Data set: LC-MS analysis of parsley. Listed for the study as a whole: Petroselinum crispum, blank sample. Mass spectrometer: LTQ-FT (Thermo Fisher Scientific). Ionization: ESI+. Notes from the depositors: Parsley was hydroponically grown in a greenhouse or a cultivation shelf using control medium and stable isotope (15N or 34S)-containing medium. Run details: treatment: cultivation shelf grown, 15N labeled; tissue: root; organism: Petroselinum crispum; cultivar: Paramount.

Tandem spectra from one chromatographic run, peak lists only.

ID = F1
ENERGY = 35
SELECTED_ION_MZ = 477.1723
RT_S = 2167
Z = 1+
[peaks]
279.1215, 100%
165.0421, 56%
326.7401, 54%
146.9917, 43%
207.0800, 35%
309.0483, 30%
189.0353, 25%
261.0039, 14%
297.0146, 13%
295.0610, 12%

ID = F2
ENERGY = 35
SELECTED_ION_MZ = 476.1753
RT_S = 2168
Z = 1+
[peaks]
279.1658, 100%
165.0909, 57%
326.8806, 35%
146.9636, 35%
189.1090, 28%
309.1406, 27%
206.9901, 26%
344.2214, 18%
457.3351, 13%
297.0420, 11%

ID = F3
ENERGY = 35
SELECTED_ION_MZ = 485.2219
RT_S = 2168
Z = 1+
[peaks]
321.0595, 100%
339.1609, 87%
467.4194, 68%
146.9929, 63%
355.2321, 52%
320.3844, 42%
305.1769, 40%
308.9659, 34%
162.9717, 22%
449.5023, 15%

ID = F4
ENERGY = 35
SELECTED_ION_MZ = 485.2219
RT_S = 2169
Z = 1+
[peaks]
467.3960, 100%
320.7831, 52%
338.8599, 50%
468.4344, 26%
355.3775, 26%
322.0744, 23%
147.0222, 20%
340.0448, 20%
441.6573, 18%
306.1497, 17%

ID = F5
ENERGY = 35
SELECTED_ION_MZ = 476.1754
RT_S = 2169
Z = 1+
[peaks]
279.1483, 100%
165.0787, 56%
146.9500, 48%
308.9937, 35%
207.1120, 27%
326.9020, 26%
344.1826, 16%
297.0366, 14%
261.1136, 14%
312.1855, 13%

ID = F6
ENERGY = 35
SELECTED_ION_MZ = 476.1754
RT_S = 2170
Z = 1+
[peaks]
279.0807, 100%
164.9813, 65%
147.0609, 47%
326.8544, 41%
308.8851, 37%
189.0334, 25%
207.1050, 22%
297.0449, 18%
261.1105, 16%
345.2621, 14%

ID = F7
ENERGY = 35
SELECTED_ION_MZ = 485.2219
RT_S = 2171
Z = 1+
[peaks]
320.8661, 100%
338.8558, 75%
467.3594, 62%
146.9758, 39%
355.2283, 35%
305.1513, 27%
308.9102, 26%
162.8817, 24%
449.4237, 16%
466.4881, 11%

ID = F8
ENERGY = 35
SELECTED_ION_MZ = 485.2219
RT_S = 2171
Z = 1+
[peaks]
467.3431, 100%
468.4228, 53%
321.0712, 44%
355.2117, 31%
339.1270, 27%
449.3307, 25%
450.2643, 20%
477.4461, 18%
306.0837, 18%
146.9415, 17%

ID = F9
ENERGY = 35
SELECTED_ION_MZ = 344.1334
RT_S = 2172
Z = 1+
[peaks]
164.9828, 100%
146.9628, 72%
309.1053, 15%
180.0675, 11%
181.9881, 10%
325.3906, 2%
315.3834, 2%

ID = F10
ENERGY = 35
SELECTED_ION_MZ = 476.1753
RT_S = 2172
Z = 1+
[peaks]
279.0728, 100%
165.0378, 41%
147.0694, 29%
189.1162, 28%
207.0847, 24%
327.0093, 21%
295.0963, 19%
344.0583, 16%
297.0151, 16%
309.1123, 15%

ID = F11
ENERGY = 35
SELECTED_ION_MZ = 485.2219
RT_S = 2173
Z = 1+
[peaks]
321.0835, 100%
467.2586, 93%
339.0837, 82%
147.0598, 51%
308.8740, 42%
305.1648, 38%
355.2329, 26%
163.0411, 21%
449.2410, 16%
338.3539, 14%

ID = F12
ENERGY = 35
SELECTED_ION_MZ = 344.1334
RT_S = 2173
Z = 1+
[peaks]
165.0204, 100%
146.9884, 66%
309.0536, 16%
180.0414, 13%
181.9894, 8%
325.3062, 2%

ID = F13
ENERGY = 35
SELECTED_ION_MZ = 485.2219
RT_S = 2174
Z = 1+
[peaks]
468.2984, 100%
467.4373, 96%
449.2811, 55%
355.1845, 52%
322.2119, 42%
338.9567, 38%
339.9784, 29%
356.2225, 23%
147.0663, 22%
450.3833, 19%

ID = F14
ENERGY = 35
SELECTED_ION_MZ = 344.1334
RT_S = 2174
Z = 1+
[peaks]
165.0087, 100%
147.0386, 67%
309.0236, 14%
181.0600, 9%
183.0424, 7%
166.0405, 5%
327.1363, 4%
148.0919, 4%
180.1283, 3%
308.3550, 3%

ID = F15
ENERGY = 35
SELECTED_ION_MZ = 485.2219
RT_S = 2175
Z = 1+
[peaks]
321.0129, 100%
338.9827, 87%
467.4030, 53%
147.0454, 47%
355.1556, 46%
308.9902, 40%
305.2129, 40%
162.9734, 24%
466.7458, 17%
449.4576, 17%

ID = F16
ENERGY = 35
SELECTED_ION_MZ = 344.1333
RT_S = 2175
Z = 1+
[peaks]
164.9776, 100%
146.9637, 70%
309.0220, 18%
180.0636, 11%
181.9931, 8%
308.2531, 3%
325.3288, 2%

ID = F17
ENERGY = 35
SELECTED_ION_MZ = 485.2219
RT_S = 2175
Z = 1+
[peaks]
467.3594, 100%
355.2714, 61%
321.0135, 46%
338.8774, 43%
468.3629, 40%
322.0723, 26%
147.0206, 17%
356.3166, 16%
450.2908, 13%
339.9208, 13%

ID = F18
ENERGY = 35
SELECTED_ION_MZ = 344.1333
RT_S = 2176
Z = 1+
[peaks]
164.9861, 100%
146.9538, 73%
308.9326, 17%
181.0095, 8%
166.0259, 7%
182.9916, 6%
180.1526, 5%
148.0476, 5%
327.1941, 4%
182.0468, 3%

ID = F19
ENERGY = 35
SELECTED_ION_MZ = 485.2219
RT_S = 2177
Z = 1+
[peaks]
320.9471, 100%
338.8943, 67%
467.2360, 56%
355.1987, 36%
305.0583, 32%
308.9995, 32%
147.0078, 30%
162.9724, 19%
449.0879, 14%
323.0905, 9%

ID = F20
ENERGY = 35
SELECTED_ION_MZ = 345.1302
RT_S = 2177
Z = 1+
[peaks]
164.9838, 100%
146.9597, 71%
308.9520, 16%
180.9671, 8%
166.0424, 6%
327.0616, 5%
183.0040, 5%
148.0584, 5%
180.0181, 4%
181.9658, 3%

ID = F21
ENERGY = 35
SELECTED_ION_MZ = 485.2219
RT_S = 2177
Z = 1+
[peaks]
467.3559, 100%
468.2568, 70%
320.9595, 65%
355.2037, 41%
338.8955, 36%
449.2351, 22%
339.9731, 22%
450.3549, 20%
322.0869, 14%
440.4411, 13%

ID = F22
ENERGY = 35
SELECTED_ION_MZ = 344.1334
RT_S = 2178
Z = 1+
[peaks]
165.0050, 100%
146.9891, 67%
308.9180, 17%
180.0013, 11%
181.9955, 10%
325.3622, 4%
315.3762, 3%
326.3786, 2%

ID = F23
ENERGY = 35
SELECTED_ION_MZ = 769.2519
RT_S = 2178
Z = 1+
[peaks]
410.9442, 100%
393.1047, 45%
375.3665, 31%
392.4382, 28%
231.0284, 28%
380.9548, 22%
391.0437, 22%
374.7620, 20%
751.2749, 18%
571.4460, 16%

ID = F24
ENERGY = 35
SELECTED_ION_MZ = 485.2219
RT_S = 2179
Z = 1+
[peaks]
320.8441, 100%
338.9709, 68%
467.4528, 50%
305.1500, 48%
147.0092, 36%
355.2161, 27%
309.0275, 27%
162.9698, 26%
466.7658, 13%
338.2990, 10%

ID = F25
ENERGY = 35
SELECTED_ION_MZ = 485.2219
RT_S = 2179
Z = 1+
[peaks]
467.3296, 100%
468.2975, 98%
339.1132, 93%
355.2476, 65%
320.9585, 58%
322.0002, 47%
449.3144, 43%
356.1779, 35%
309.0338, 34%
162.9421, 28%

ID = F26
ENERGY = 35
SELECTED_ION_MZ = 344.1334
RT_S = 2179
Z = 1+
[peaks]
165.0076, 100%
146.9885, 72%
308.9827, 15%
180.0474, 12%
182.0142, 8%
325.3400, 3%
118.9697, 2%

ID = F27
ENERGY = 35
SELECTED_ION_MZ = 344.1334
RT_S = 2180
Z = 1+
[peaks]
164.9598, 100%
146.9910, 66%
309.0431, 14%
327.1727, 8%
166.0528, 7%
181.0022, 7%
182.9999, 6%
148.0440, 5%
180.0381, 4%
181.9956, 2%

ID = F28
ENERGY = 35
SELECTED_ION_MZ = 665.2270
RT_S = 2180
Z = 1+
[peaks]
548.3793, 100%
503.4166, 95%
647.3635, 68%
535.3102, 56%
621.4240, 48%
506.4030, 47%
488.3655, 47%
456.8649, 32%
633.6415, 32%
531.3795, 32%

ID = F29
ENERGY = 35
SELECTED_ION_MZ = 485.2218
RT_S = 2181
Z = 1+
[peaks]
320.8524, 100%
467.1926, 54%
339.1586, 53%
308.7731, 42%
146.9960, 42%
305.1923, 32%
355.2401, 32%
163.0925, 16%
449.1566, 11%
144.9948, 8%

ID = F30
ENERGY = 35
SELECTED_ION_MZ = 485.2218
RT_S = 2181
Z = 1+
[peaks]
467.2346, 100%
338.9153, 73%
355.2982, 69%
468.1404, 50%
449.1151, 45%
320.6547, 37%
356.1652, 31%
321.8438, 30%
339.8820, 27%
308.9084, 25%

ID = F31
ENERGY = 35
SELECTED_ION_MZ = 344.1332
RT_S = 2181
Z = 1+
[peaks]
164.9895, 100%
146.9833, 66%
309.0539, 15%
180.0997, 11%
182.0400, 8%
315.3875, 5%

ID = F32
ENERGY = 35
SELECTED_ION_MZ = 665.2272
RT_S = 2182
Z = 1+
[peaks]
647.3294, 100%
548.1802, 43%
646.6044, 39%
621.6205, 27%
530.3322, 27%
645.4601, 26%
535.3922, 22%
384.4000, 22%
563.1053, 20%
467.2029, 19%

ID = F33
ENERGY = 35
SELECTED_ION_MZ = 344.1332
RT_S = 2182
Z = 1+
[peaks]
164.9771, 100%
146.9769, 78%
308.9704, 16%
327.2699, 10%
181.0509, 8%
148.0586, 8%
166.0538, 7%
183.0357, 7%
180.0813, 4%
336.1971, 3%

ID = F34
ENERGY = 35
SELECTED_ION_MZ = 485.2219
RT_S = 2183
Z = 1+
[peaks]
338.8928, 100%
321.0417, 89%
467.4102, 61%
355.2100, 54%
147.0537, 44%
466.7738, 41%
308.8630, 41%
320.3302, 22%
449.2580, 22%
305.1729, 20%

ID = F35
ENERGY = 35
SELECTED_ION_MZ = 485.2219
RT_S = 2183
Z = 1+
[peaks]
467.3252, 100%
468.3522, 50%
355.2521, 45%
339.0568, 44%
320.9359, 37%
146.9243, 24%
340.1062, 21%
449.4511, 15%
356.3027, 14%
346.1165, 12%

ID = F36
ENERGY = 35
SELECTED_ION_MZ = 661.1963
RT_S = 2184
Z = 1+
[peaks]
237.2194, 100%
642.3855, 78%
643.2716, 54%
529.4332, 42%
498.3226, 34%
449.0930, 33%
616.5497, 26%
625.3691, 20%
485.0469, 18%
467.3267, 16%

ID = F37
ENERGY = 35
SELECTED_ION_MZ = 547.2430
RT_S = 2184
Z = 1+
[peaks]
459.2468, 100%
441.3896, 46%
458.5184, 10%
440.7044, 6%
251.1813, 3%
460.3284, 2%

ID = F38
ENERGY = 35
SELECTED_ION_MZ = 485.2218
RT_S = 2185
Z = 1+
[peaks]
467.3806, 100%
320.8765, 94%
338.8372, 77%
449.2609, 34%
146.9089, 33%
355.2313, 28%
309.1086, 26%
305.1657, 24%
163.0020, 21%
466.4805, 21%

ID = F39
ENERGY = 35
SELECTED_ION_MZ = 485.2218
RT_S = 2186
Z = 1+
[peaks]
467.4555, 100%
468.4931, 62%
321.0953, 34%
450.2411, 32%
321.9318, 25%
317.0307, 14%
355.2974, 14%
356.2893, 14%
474.1480, 13%
308.7889, 13%

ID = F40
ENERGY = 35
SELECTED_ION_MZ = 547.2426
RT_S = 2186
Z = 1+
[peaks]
459.2855, 100%
441.3284, 56%
458.6733, 15%
251.1925, 3%
460.2485, 2%

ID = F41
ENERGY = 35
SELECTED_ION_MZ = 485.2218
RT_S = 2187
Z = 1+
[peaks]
466.8831, 100%
320.9299, 89%
338.9438, 60%
467.5458, 55%
355.1993, 33%
146.9269, 32%
322.7570, 30%
449.3618, 25%
305.1115, 23%
448.7296, 21%

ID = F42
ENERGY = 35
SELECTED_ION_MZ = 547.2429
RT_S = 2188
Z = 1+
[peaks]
459.2164, 100%
441.4584, 43%
440.7051, 5%
460.2618, 3%
251.2366, 2%

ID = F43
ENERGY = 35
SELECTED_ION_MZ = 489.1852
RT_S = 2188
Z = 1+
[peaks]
471.5070, 100%
327.2669, 83%
443.1649, 75%
479.8551, 66%
470.8959, 55%
453.3557, 42%
472.3374, 37%
445.2066, 30%
231.1346, 23%
459.7997, 20%

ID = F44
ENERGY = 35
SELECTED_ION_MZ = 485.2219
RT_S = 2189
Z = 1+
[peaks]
467.3333, 100%
320.9883, 38%
338.9915, 33%
147.0232, 32%
449.1999, 27%
466.3607, 26%
335.1830, 16%
305.1157, 14%
322.9904, 10%
338.1827, 9%

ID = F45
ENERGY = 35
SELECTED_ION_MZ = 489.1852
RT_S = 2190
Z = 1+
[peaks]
471.2767, 100%
453.2043, 23%
327.2268, 20%
443.1971, 16%
480.3323, 16%
470.3862, 15%
311.1615, 14%
358.9910, 13%
401.2868, 12%
445.4999, 12%

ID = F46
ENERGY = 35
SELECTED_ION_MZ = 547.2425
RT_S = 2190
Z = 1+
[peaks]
459.1467, 100%
441.3716, 48%
251.0555, 2%
440.3891, 2%

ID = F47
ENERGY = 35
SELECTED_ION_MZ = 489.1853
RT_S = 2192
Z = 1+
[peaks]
471.1700, 100%
327.3151, 42%
311.3112, 37%
480.4419, 27%
445.2471, 26%
453.0196, 26%
357.3773, 25%
470.0447, 24%
459.2650, 24%
443.2931, 23%

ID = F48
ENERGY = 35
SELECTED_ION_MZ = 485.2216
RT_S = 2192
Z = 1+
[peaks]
467.3881, 100%
449.2834, 21%
338.8491, 20%
321.0543, 15%
316.1841, 14%
299.2701, 12%
466.3986, 12%
335.2291, 11%
448.0287, 8%
323.2061, 8%

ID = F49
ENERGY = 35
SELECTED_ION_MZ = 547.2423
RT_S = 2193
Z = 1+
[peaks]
459.2992, 100%
441.3339, 52%
251.2183, 3%
460.1682, 2%
529.5021, 2%

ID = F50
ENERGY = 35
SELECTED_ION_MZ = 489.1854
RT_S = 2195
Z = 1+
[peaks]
471.2856, 100%
327.2476, 95%
453.2416, 30%
461.3004, 29%
443.4743, 29%
442.7250, 28%
309.1713, 21%
403.2520, 21%
472.4685, 21%
399.0930, 21%

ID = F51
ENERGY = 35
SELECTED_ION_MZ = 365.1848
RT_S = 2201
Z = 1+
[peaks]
305.1559, 100%
235.1039, 98%
189.1804, 5%
177.0600, 2%

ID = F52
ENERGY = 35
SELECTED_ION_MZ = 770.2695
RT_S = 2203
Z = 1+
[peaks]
410.8763, 100%
393.0300, 57%
374.9982, 28%
590.6464, 23%
230.9994, 19%
429.0995, 19%
752.7349, 8%
572.8095, 7%
248.8633, 6%
392.2761, 6%

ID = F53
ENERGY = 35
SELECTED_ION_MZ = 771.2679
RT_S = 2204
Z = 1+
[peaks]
410.9808, 100%
393.0145, 67%
375.1211, 51%
590.8027, 35%
231.0215, 25%
428.9800, 20%
410.3259, 18%
392.2266, 8%
357.1655, 7%
248.9018, 7%

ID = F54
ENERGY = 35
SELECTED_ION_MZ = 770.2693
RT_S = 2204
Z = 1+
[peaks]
411.0083, 100%
393.1318, 65%
375.1094, 53%
428.9188, 27%
230.9700, 24%
410.3577, 23%
591.1277, 15%
392.4360, 15%
248.9656, 12%
590.4085, 12%

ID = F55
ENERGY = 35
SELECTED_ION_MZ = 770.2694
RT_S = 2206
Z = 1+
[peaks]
410.9682, 100%
392.9868, 76%
375.0168, 34%
410.3600, 23%
590.9625, 22%
231.0149, 19%
428.8835, 18%
590.3113, 16%
248.8777, 12%
357.0662, 9%

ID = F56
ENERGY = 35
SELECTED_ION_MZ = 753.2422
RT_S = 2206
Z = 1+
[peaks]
623.3564, 100%
734.4359, 46%
735.3974, 42%
732.5136, 23%
680.0569, 22%
545.0688, 21%
591.6616, 18%
379.3793, 15%
665.7259, 14%
709.3534, 14%

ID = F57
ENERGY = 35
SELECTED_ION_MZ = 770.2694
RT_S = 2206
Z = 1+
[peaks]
411.0659, 100%
392.9263, 95%
375.2186, 30%
428.9409, 23%
231.0391, 23%
410.4226, 22%
590.7844, 21%
357.2315, 15%
265.2375, 7%
289.3038, 6%

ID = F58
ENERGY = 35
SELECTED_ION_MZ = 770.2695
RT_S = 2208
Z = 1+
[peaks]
410.9227, 100%
392.9358, 53%
375.0626, 30%
590.8080, 23%
230.9736, 17%
428.9832, 17%
357.0136, 9%
249.1970, 8%
410.1443, 6%
411.9271, 6%

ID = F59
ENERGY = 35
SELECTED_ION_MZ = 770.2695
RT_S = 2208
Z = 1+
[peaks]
411.0671, 100%
393.1982, 50%
374.9966, 29%
230.9610, 19%
410.4202, 18%
428.9899, 14%
357.2004, 13%
591.0327, 13%
590.1967, 13%
271.0660, 7%

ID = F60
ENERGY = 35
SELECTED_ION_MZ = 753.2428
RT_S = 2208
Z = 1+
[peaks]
623.2837, 100%
709.6517, 79%
735.4279, 75%
622.4041, 51%
717.3174, 33%
547.3687, 31%
546.4355, 29%
676.4246, 23%
734.6264, 23%
577.2033, 21%

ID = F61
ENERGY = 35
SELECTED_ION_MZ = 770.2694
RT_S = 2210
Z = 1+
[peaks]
411.0128, 100%
392.9563, 79%
375.0811, 37%
590.5416, 27%
428.9093, 25%
230.9790, 21%
410.3653, 18%
357.1364, 14%
248.7978, 8%
591.1990, 7%

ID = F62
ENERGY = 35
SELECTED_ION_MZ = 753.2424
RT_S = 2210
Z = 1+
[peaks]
735.2911, 100%
623.2601, 55%
508.1061, 33%
738.4414, 30%
622.2156, 27%
547.2176, 25%
715.5613, 24%
591.4031, 23%
605.7231, 21%
503.3257, 19%

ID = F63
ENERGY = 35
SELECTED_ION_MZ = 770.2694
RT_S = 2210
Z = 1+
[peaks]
410.8634, 100%
393.1469, 51%
375.0596, 27%
590.7569, 21%
230.9672, 13%
429.1336, 12%
428.4437, 11%
392.4595, 11%
248.8844, 8%
265.3259, 7%

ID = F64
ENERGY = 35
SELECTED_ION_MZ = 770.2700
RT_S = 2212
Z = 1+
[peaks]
410.7736, 100%
392.9854, 50%
375.0979, 36%
590.7524, 28%
428.8956, 19%
411.6874, 12%
248.9428, 11%
231.0733, 10%
289.2430, 6%
342.8327, 5%

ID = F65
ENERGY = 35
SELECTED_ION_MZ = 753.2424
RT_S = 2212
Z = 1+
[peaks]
623.1129, 100%
735.3425, 68%
719.4880, 47%
547.3084, 33%
690.9144, 27%
677.5438, 26%
621.2977, 24%
716.1198, 23%
599.3904, 19%
375.1151, 16%

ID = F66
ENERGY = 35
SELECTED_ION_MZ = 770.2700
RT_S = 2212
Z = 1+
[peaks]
410.8320, 100%
393.2007, 52%
375.2703, 36%
590.7161, 23%
429.1152, 20%
231.1698, 20%
289.2361, 10%
248.9539, 9%
265.2383, 6%
253.1761, 6%

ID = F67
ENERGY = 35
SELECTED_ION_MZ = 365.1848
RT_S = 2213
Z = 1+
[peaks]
305.1573, 100%
235.1096, 89%
189.1246, 4%

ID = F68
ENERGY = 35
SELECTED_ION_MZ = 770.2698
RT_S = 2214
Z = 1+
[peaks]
410.9515, 100%
392.9124, 62%
590.5927, 36%
375.0773, 34%
230.9799, 21%
429.0090, 17%
357.1013, 14%
410.3408, 14%
752.3589, 9%
248.9533, 9%

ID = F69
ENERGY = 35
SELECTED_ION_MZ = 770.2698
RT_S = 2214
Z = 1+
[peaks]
410.9434, 100%
393.2393, 55%
374.9258, 44%
590.5110, 24%
428.9099, 17%
230.9803, 15%
410.2863, 15%
591.2393, 12%
554.9226, 8%
339.0991, 7%

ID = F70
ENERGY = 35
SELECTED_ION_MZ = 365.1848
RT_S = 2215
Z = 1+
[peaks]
235.1277, 100%
305.2036, 93%
189.1130, 4%

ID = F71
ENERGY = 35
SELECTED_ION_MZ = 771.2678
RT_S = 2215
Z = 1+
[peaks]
410.9975, 100%
393.0012, 70%
375.0698, 33%
590.8123, 32%
428.8815, 19%
410.2683, 17%
231.1483, 15%
357.0686, 13%
752.5600, 7%
249.0042, 7%

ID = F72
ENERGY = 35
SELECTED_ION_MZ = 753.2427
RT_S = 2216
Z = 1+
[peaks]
623.1995, 100%
690.0782, 55%
719.1913, 50%
735.3116, 48%
577.4532, 38%
643.4554, 34%
547.3854, 27%
704.7241, 23%
621.3979, 19%
309.1729, 16%

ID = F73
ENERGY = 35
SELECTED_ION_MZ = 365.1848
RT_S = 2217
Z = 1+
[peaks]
305.1775, 100%
235.1188, 94%
189.2204, 4%

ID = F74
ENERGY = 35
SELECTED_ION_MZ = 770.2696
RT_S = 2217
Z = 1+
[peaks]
410.9261, 100%
392.9343, 68%
375.2802, 33%
590.7838, 32%
410.1777, 20%
429.1374, 19%
231.1086, 13%
342.8110, 13%
357.1276, 12%
609.3965, 9%

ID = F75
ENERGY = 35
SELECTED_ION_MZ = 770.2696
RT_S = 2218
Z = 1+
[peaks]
410.9432, 100%
392.8832, 47%
374.9553, 26%
428.8259, 17%
231.0832, 14%
590.8795, 13%
751.3569, 8%
357.2171, 8%
342.9742, 7%
746.0554, 7%

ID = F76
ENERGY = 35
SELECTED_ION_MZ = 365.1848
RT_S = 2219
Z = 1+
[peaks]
305.1666, 100%
235.1129, 95%
189.1829, 4%

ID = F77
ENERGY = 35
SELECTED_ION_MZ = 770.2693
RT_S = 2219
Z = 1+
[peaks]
410.8228, 100%
392.9944, 68%
230.9845, 25%
375.0667, 25%
590.8606, 24%
429.0107, 18%
357.0931, 9%
412.0762, 8%
753.3359, 7%
289.1622, 6%

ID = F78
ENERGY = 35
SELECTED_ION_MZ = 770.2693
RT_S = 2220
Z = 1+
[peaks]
392.9667, 100%
411.0842, 91%
375.0937, 48%
751.4726, 27%
231.0819, 26%
429.0019, 25%
410.3922, 24%
590.5140, 14%
718.2061, 12%
591.1964, 12%

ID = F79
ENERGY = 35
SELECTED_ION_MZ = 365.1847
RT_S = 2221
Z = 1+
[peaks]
305.2223, 100%
235.1626, 97%
189.2308, 5%
234.2477, 4%
177.0300, 2%

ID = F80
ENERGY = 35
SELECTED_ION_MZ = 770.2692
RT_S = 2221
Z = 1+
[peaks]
410.8772, 100%
392.9993, 79%
375.1114, 36%
590.6469, 30%
429.0356, 19%
231.1146, 15%
572.8569, 14%
609.3124, 13%
342.8970, 12%
248.9924, 9%

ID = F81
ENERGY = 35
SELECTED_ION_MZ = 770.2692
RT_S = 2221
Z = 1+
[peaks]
410.9662, 100%
392.9194, 44%
375.1042, 32%
590.8400, 16%
231.0249, 16%
750.8350, 14%
428.9439, 12%
270.9889, 10%
357.2545, 10%
753.8814, 9%

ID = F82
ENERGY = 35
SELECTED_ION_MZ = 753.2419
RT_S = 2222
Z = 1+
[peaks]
735.7595, 100%
547.4343, 85%
696.0671, 67%
734.2546, 64%
622.5454, 62%
505.5667, 61%
623.3317, 58%
519.2133, 57%
448.3480, 56%
487.3063, 53%

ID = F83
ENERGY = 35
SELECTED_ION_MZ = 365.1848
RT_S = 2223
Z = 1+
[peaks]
235.1077, 100%
305.2254, 95%
304.3090, 7%
189.1412, 5%

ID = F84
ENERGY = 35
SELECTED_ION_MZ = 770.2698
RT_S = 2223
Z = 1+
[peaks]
410.8644, 100%
393.1372, 51%
609.2733, 32%
752.5800, 21%
753.5558, 19%
702.6248, 17%
231.2069, 17%
374.9201, 15%
590.6929, 15%
754.2781, 14%

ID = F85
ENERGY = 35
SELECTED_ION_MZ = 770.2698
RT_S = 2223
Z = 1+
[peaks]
411.1052, 100%
392.9572, 60%
375.1039, 37%
410.3496, 29%
231.0185, 22%
590.4301, 13%
702.1543, 10%
753.6066, 10%
684.9203, 9%
653.2951, 9%

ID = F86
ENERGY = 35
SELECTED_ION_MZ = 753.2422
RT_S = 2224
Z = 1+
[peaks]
577.3503, 100%
735.4791, 88%
623.5031, 81%
714.8900, 73%
707.0820, 65%
621.1461, 40%
537.2454, 34%
587.3448, 34%
704.3438, 33%
695.2734, 27%

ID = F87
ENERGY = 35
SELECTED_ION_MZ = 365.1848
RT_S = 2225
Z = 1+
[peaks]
305.1877, 100%
235.1183, 90%
189.1122, 4%
347.2096, 2%

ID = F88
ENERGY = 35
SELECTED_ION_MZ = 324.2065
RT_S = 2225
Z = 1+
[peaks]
268.2018, 100%
212.1263, 3%

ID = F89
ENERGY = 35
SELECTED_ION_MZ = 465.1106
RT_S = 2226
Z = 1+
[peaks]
333.1303, 100%
332.3532, 11%
447.3615, 3%
320.7996, 3%
319.0717, 3%
213.0802, 3%
345.1246, 2%

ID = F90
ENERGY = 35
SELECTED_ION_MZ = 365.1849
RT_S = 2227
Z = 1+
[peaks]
235.1002, 100%
305.1330, 98%
189.1637, 4%
347.1181, 4%

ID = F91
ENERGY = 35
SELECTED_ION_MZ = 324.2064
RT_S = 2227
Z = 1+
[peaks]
268.2119, 100%
212.1587, 3%

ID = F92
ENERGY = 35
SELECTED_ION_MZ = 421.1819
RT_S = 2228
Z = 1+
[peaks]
295.0215, 100%
223.0370, 58%
258.8528, 52%
402.4094, 31%
403.1712, 31%
270.9014, 24%
258.0624, 14%
294.2827, 11%
252.8521, 9%
289.0836, 8%

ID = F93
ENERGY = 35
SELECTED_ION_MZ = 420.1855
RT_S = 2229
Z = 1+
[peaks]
294.9581, 100%
223.0778, 49%
258.8178, 47%
402.6947, 44%
270.8071, 25%
401.1837, 16%
241.0708, 15%
257.9507, 10%
288.0241, 10%
253.0521, 7%

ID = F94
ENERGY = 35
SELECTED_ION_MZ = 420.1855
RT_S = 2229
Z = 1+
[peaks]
294.9085, 100%
222.9707, 41%
402.8926, 39%
258.9141, 37%
270.9142, 18%
241.0900, 15%
258.2524, 14%
252.9079, 10%
240.2839, 9%
401.9348, 8%

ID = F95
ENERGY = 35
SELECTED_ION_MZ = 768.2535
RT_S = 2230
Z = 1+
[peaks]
411.0712, 100%
392.9308, 90%
408.9793, 32%
589.0551, 31%
410.3913, 30%
230.9476, 29%
375.1134, 25%
391.3182, 20%
572.8513, 14%
394.1020, 13%

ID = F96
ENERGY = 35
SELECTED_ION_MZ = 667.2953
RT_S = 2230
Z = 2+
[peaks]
465.4354, 100%
869.4774, 64%
464.6070, 33%
841.6494, 29%
515.3083, 26%
565.3312, 21%
868.6799, 21%
870.5610, 19%
580.4714, 17%
571.3734, 16%

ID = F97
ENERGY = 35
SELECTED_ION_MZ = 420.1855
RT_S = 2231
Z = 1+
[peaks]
294.9008, 100%
223.0899, 53%
258.9872, 45%
270.8541, 28%
402.6991, 25%
240.9348, 18%
253.0188, 9%
401.8318, 7%
401.1608, 6%
133.0628, 5%

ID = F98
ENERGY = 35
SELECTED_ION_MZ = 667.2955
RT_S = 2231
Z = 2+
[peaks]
465.4525, 100%
869.4539, 70%
464.6090, 30%
841.6096, 29%
515.2429, 29%
565.5212, 23%
868.4573, 19%
870.4572, 18%
571.5443, 17%
711.6111, 14%

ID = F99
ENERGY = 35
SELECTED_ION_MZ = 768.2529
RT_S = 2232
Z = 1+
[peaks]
410.9301, 100%
392.9095, 66%
408.8984, 28%
410.2632, 26%
588.8130, 25%
374.8401, 22%
230.9886, 16%
248.7862, 13%
391.2438, 10%
356.8083, 7%

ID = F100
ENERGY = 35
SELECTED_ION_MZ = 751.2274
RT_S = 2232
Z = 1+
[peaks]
621.3771, 100%
620.6058, 91%
733.1318, 59%
694.0137, 58%
545.2877, 51%
619.7361, 44%
588.6189, 43%
725.3421, 42%
706.3715, 41%
710.8145, 40%

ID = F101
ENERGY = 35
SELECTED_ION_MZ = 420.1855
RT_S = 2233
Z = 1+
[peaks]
295.0192, 100%
258.8433, 59%
223.0155, 52%
270.8462, 28%
240.7897, 24%
252.7910, 11%
257.9544, 10%
295.9631, 9%
403.3175, 9%
205.0655, 5%

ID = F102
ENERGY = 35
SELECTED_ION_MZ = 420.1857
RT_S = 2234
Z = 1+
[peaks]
295.0396, 100%
222.9498, 60%
258.8413, 54%
270.9132, 32%
240.8595, 23%
294.3128, 17%
258.1378, 15%
252.8302, 9%
288.0840, 8%
205.1003, 8%

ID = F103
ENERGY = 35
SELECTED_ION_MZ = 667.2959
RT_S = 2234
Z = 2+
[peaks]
465.4556, 100%
869.5107, 72%
841.6089, 34%
515.2531, 28%
464.5436, 25%
868.5837, 24%
565.5341, 21%
571.3212, 17%
870.6040, 15%
466.4321, 15%

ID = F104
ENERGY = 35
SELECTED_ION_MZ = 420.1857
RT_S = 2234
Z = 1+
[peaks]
295.0065, 100%
258.8282, 54%
223.0081, 53%
402.8800, 37%
270.8219, 28%
294.2811, 21%
240.9522, 19%
257.9808, 15%
402.0784, 8%
252.8684, 7%

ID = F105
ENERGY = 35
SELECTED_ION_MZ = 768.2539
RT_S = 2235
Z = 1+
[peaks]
410.8954, 100%
393.0599, 68%
375.0856, 37%
408.8853, 35%
230.9784, 22%
588.7369, 20%
749.5375, 13%
427.2117, 12%
391.2274, 12%
426.4413, 10%

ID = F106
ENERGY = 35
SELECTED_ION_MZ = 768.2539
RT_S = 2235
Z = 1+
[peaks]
410.8760, 100%
392.9145, 47%
588.7142, 30%
408.9516, 22%
374.9513, 16%
231.0158, 14%
410.1321, 12%
426.8479, 11%
391.2850, 10%
357.0677, 9%

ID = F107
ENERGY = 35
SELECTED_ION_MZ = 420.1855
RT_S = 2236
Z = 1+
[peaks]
295.1670, 100%
223.0331, 78%
258.8522, 77%
402.8145, 40%
240.7919, 30%
271.0486, 21%
252.8823, 19%
288.1575, 10%
205.1246, 9%
401.3706, 8%

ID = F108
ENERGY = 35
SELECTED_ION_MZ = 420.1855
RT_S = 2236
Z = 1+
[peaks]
294.9697, 100%
223.0054, 47%
402.7467, 43%
258.9054, 43%
270.8208, 25%
240.8946, 20%
258.2257, 15%
240.1086, 7%
252.8653, 6%
133.0121, 5%

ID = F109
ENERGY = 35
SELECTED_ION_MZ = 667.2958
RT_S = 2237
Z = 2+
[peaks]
465.4014, 100%
869.4995, 70%
841.6145, 33%
515.1973, 28%
464.4005, 26%
870.5287, 18%
868.4394, 15%
571.6655, 13%
565.5519, 12%
581.3948, 11%

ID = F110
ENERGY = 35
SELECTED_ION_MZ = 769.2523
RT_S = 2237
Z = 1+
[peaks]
410.9619, 100%
392.8824, 94%
409.1599, 36%
588.7853, 28%
375.0677, 27%
231.0224, 24%
410.3451, 14%
412.2515, 8%
393.9300, 8%
426.9531, 8%

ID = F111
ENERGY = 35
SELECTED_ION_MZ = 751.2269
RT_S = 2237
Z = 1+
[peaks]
621.3316, 100%
545.2653, 50%
733.5104, 34%
721.7703, 31%
575.6169, 26%
588.9798, 25%
675.1796, 19%
603.5687, 14%
549.7402, 14%
527.0298, 13%

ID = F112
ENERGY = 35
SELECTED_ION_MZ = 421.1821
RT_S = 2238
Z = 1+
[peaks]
295.0337, 100%
222.9860, 59%
258.7900, 56%
402.8874, 33%
270.7672, 24%
240.9589, 22%
402.1626, 10%
252.8787, 9%
257.7821, 8%
276.9234, 6%

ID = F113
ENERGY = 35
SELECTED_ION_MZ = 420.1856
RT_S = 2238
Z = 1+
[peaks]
295.0329, 100%
223.0272, 55%
258.9953, 46%
270.9870, 26%
402.3940, 23%
258.3148, 21%
403.0363, 13%
252.8864, 12%
133.0109, 7%
288.2242, 7%

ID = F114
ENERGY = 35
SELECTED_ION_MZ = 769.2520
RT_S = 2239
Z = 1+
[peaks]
410.8330, 100%
392.9274, 63%
374.9448, 34%
408.9731, 27%
426.9789, 23%
588.6666, 22%
231.1166, 9%
248.9426, 9%
412.0934, 9%
391.2350, 8%

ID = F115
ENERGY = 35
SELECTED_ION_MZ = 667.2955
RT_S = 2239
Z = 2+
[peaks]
465.4116, 100%
869.5284, 52%
515.1965, 33%
841.6382, 24%
565.2750, 22%
464.4399, 21%
868.7034, 19%
870.4973, 18%
571.2743, 15%
711.5551, 12%

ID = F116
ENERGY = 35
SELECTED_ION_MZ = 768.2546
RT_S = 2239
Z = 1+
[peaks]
410.9532, 100%
393.1969, 40%
230.9506, 32%
588.7411, 26%
408.8858, 23%
426.8601, 20%
375.2629, 12%
410.0159, 11%
331.2405, 10%
356.8023, 8%

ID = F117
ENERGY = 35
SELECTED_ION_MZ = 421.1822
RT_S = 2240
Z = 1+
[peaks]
295.0272, 100%
222.9885, 65%
258.8466, 59%
402.8449, 30%
240.7787, 26%
270.9135, 24%
257.9266, 13%
252.8779, 8%
402.1841, 7%
289.1790, 7%

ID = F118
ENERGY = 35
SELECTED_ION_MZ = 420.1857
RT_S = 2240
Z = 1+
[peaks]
295.1034, 100%
223.0583, 67%
258.8289, 65%
402.7775, 28%
270.8507, 23%
241.0120, 20%
294.3600, 18%
252.7659, 11%
257.9944, 9%
288.0961, 9%
